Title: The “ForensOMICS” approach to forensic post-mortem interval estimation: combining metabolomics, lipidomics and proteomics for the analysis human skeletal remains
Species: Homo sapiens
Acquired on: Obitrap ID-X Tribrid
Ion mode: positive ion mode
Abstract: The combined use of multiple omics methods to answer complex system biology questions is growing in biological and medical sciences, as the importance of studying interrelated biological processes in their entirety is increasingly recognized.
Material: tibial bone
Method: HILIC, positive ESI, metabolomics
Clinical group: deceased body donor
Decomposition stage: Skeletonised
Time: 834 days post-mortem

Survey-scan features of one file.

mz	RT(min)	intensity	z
173.1277	7.35	5.7e4	-
353.1811	7.35	5.5e4	-
173.1026	7.36	3.2e5	-
145.0964	7.36	2.7e5	-
770.5470	7.36	1.7e5	-
836.0838	7.36	1.6e5	-
594.4432	7.36	1.5e5	-
756.0298	7.36	1.5e5	-
548.7259	7.36	1.4e5	-
555.3500	7.36	1.3e5	1
668.4800	7.36	1.2e5	-
687.9312	7.36	1.2e5	-
372.2584	7.36	1.2e5	-
567.0249	7.36	1.1e5	-
666.4199	7.36	9.6e4	-
113.0816	7.36	9.3e4	-
580.4274	7.36	8.7e4	-
616.9573	7.36	8.2e4	-
581.6999	7.36	8.1e4	-
821.5671	7.36	8.1e4	-
778.5442	7.36	7.5e4	-
697.4372	7.36	6.1e4	-
622.1022	7.36	5.9e4	-
369.1763	7.36	5.8e4	-
554.0571	7.36	5.6e4	-
142.0604	7.36	5.5e4	-
441.2079	7.36	1.3e5	-
424.2179	7.36	8.5e4	-
568.3980	7.36	5.9e4	-
638.6979	7.37	8.2e4	-
258.1437	7.38	6.7e4	-
330.1518	7.38	5.3e4	-
733.5154	7.41	2.7e5	-
329.1483	7.41	2.6e5	-
623.9517	7.41	2.4e5	-
173.4598	7.41	2.0e5	-
684.4263	7.41	1.5e5	-
858.0977	7.41	1.2e5	-
775.4806	7.41	1.2e5	-
443.2238	7.41	1.2e5	-
572.4301	7.41	1.1e5	-
295.1753	7.41	1.1e5	-
258.1259	7.41	9.1e4	-
814.5731	7.41	8.6e4	-
621.7680	7.41	7.8e4	-
341.1922	7.41	7.1e4	-
258.1914	7.41	6.2e4	-
600.3799	7.41	5.4e4	-
708.5092	7.41	5.3e4	-
828.5144	7.41	5.2e4	-
154.0968	7.42	2.8e5	-
667.9781	7.42	2.1e5	-
814.0713	7.42	1.9e5	-
748.5341	7.42	1.5e5	-
476.2126	7.42	1.5e5	-
478.9733	7.42	1.3e5	-
416.2844	7.42	1.2e5	-
685.7622	7.42	1.1e5	-
270.1549	7.42	1.0e5	-
656.5266	7.42	1.0e5	-
643.9052	7.42	9.9e4	-
550.4168	7.42	8.9e4	-
993.7449	7.42	8.7e4	-
799.5540	7.42	8.7e4	-
384.1871	7.42	6.6e4	-
690.4319	7.42	6.0e4	-
568.4761	7.42	5.7e4	-
902.1238	7.42	5.6e4	-
741.4636	7.42	5.4e4	-
171.1233	7.43	6.0e4	-
229.1650	7.43	5.8e4	-
385.2438	7.44	8.5e4	-
306.8910	7.45	1.1e5	-
301.8872	7.45	5.6e4	-
387.2596	7.46	7.6e4	-
398.2026	7.48	5.5e4	-
143.1173	7.49	3.5e5	-
483.2548	7.49	1.3e5	1
582.2898	7.49	5.9e4	-
308.8864	7.49	5.5e4	-
382.2079	7.49	5.3e4	-
270.1915	7.50	3.1e5	-
748.5341	7.50	1.7e5	-
194.1169	7.50	1.7e5	-
173.4612	7.50	1.2e5	-
155.0922	7.50	1.1e5	-
371.2031	7.50	9.6e4	-
496.2503	7.50	9.6e4	-
169.0965	7.50	8.7e4	-
299.2068	7.50	8.7e4	-
126.0908	7.50	7.6e4	-
545.3277	7.50	7.5e4	-
142.0970	7.50	7.5e4	-
287.1340	7.50	6.1e4	-
370.2442	7.50	6.1e4	-
358.1713	7.50	6.1e4	-
607.4557	7.50	6.0e4	-
771.0488	7.50	5.9e4	-
717.5206	7.50	5.8e4	-
141.0653	7.50	5.7e4	-
